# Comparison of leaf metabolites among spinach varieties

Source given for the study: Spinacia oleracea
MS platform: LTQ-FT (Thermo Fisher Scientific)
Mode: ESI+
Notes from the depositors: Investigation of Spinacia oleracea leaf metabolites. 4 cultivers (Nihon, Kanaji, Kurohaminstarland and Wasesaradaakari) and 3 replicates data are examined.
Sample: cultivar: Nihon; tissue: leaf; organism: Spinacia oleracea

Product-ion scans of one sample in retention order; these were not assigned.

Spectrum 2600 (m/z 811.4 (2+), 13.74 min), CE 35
++++ (above 60% of base peak): 737.0 | +++ (25-60%): 680.1 | ++ (5-25%): 736.3 / 788.2 / 722.8 / 1165.6 / 680.9 / 666.5 / 1164.6 / 793.6 / 1222.5 / 1066.5 / 1065.4 | + (below 5%): 1166.5

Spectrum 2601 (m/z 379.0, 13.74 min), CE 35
++++ (above 60% of base peak): 311.0 | +++ (25-60%): 310.0

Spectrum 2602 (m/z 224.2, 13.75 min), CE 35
++++ (above 60% of base peak): 207.3 | +++ (25-60%): 206.7 | ++ (5-25%): 183.0 / 165.1 / 218.7 / 215.7 / 168.2 / 215.0 / 196.2 / 120.5 / 177.7 / 178.3 / 153.0 | + (below 5%): 186.7

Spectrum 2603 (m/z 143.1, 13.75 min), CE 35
++++ (above 60% of base peak): 125.2 | ++ (5-25%): 122.1 / 122.8 / 131.4 | + (below 5%): 115.2 / 97.3 / 102.1 / 71.3 / 133.8

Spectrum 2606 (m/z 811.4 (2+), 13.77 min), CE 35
++++ (above 60% of base peak): 736.8 | +++ (25-60%): 680.2 / 737.6 / 788.5 | ++ (5-25%): 722.9 / 666.4 / 681.0 / 1165.5 / 793.6 / 1222.6 / 1166.6 / 1164.5 / 728.0 / 1066.5

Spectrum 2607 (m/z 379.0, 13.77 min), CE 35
++++ (above 60% of base peak): 311.0 | +++ (25-60%): 310.2

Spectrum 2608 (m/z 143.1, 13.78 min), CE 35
++++ (above 60% of base peak): 125.2 | ++ (5-25%): 122.1 | + (below 5%): 131.0 / 102.1 / 97.3 / 122.9 / 115.2 / 133.8

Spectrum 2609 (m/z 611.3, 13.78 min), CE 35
++++ (above 60% of base peak): 450.2 / 399.2 / 398.2 / 449.3 | +++ (25-60%): 579.3 / 397.2 | ++ (5-25%): 448.1 / 438.2 / 195.2 / 367.3 / 196.1 / 370.2 / 369.2 / 236.2

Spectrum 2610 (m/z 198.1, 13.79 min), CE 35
++++ (above 60% of base peak): 181.1 | + (below 5%): 83.2

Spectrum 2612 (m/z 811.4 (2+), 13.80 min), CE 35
++++ (above 60% of base peak): 736.7 / 680.2 | +++ (25-60%): 737.4 | ++ (5-25%): 788.4 / 1165.5 / 722.8 / 793.7 / 680.9 / 666.6 / 1164.5 / 1222.5 / 728.0 / 1166.6 / 666.0

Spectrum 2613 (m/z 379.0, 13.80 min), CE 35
++++ (above 60% of base peak): 310.9 | +++ (25-60%): 310.0

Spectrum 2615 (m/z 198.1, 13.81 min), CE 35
++++ (above 60% of base peak): 181.2

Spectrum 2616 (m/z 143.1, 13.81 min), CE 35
++++ (above 60% of base peak): 125.1 | ++ (5-25%): 122.1 / 97.3 | + (below 5%): 102.2 / 115.2 / 122.8 / 131.0

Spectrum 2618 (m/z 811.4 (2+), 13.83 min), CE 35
++++ (above 60% of base peak): 736.7 | +++ (25-60%): 680.2 / 737.5 / 788.5 | ++ (5-25%): 1165.5 / 666.3 / 722.9 / 680.9 / 793.7 / 1222.5 / 1164.6 / 1066.4 / 728.4 / 1166.6

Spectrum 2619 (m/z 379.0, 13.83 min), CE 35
++++ (above 60% of base peak): 311.0 | +++ (25-60%): 310.0

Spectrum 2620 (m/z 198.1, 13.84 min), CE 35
++++ (above 60% of base peak): 181.2

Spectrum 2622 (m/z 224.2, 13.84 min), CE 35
++++ (above 60% of base peak): 207.3 | ++ (5-25%): 183.0 / 206.4 / 178.2 / 165.1 / 150.2 | + (below 5%): 154.2 / 195.7 / 152.1 / 144.3 / 208.4 / 199.8 / 160.4 / 192.2

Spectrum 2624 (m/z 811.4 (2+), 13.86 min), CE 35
++++ (above 60% of base peak): 736.9 | +++ (25-60%): 680.2 | ++ (5-25%): 1165.5 / 722.8 / 788.3 / 681.0 / 666.4 / 1164.6 / 788.9 / 1066.5 / 793.6 / 1222.6 / 728.0 | + (below 5%): 665.7

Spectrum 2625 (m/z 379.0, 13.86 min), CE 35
++++ (above 60% of base peak): 311.0 | +++ (25-60%): 310.0

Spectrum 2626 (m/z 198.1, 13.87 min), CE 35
++++ (above 60% of base peak): 181.1 | + (below 5%): 97.2

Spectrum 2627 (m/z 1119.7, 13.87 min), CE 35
++++ (above 60% of base peak): 667.6 | +++ (25-60%): 713.3

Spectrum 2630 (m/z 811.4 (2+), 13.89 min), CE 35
++++ (above 60% of base peak): 736.8 | +++ (25-60%): 680.2 / 737.5 / 788.4 | ++ (5-25%): 722.9 / 1165.5 / 681.0 / 1222.6 / 793.7 / 666.4 / 1164.5 / 728.1 / 1166.5 / 1066.6

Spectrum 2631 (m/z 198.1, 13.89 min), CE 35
++++ (above 60% of base peak): 181.1 | + (below 5%): 83.3 / 97.3

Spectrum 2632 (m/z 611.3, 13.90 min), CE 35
++++ (above 60% of base peak): 450.2 / 399.2 / 449.2 / 398.2 | +++ (25-60%): 579.2 / 397.2 / 448.3 | ++ (5-25%): 195.1 / 366.2 / 370.2 / 367.2 / 438.2 / 369.1 / 437.1

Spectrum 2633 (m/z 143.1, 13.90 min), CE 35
++++ (above 60% of base peak): 125.2 | ++ (5-25%): 122.1 / 102.3 | + (below 5%): 97.3 / 131.1 / 115.2 / 122.7 / 133.7

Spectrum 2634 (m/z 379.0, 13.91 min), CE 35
++++ (above 60% of base peak): 311.0 | +++ (25-60%): 310.0

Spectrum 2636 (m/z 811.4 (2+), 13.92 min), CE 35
++++ (above 60% of base peak): 736.9 | +++ (25-60%): 680.2 | ++ (5-25%): 666.3 / 1165.6 / 723.0 / 788.3 / 793.7 / 680.9 / 1222.5 / 789.1 / 1066.5 / 1164.4 | + (below 5%): 1166.5 / 728.0

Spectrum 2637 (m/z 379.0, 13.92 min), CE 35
++++ (above 60% of base peak): 311.0 | +++ (25-60%): 310.0

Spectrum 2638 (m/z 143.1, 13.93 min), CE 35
++++ (above 60% of base peak): 125.1 | +++ (25-60%): 122.3 | ++ (5-25%): 131.3 / 102.3 / 97.2 | + (below 5%): 115.2 / 134.2 / 107.3 / 101.4 / 99.3

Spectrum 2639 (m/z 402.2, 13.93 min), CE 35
++++ (above 60% of base peak): 253.1 | +++ (25-60%): 384.8 / 252.4 / 222.8 / 295.1 | ++ (5-25%): 258.6 / 384.0 / 294.4 / 391.1 / 382.8 / 341.6 / 392.9 | + (below 5%): 348.1 / 374.4
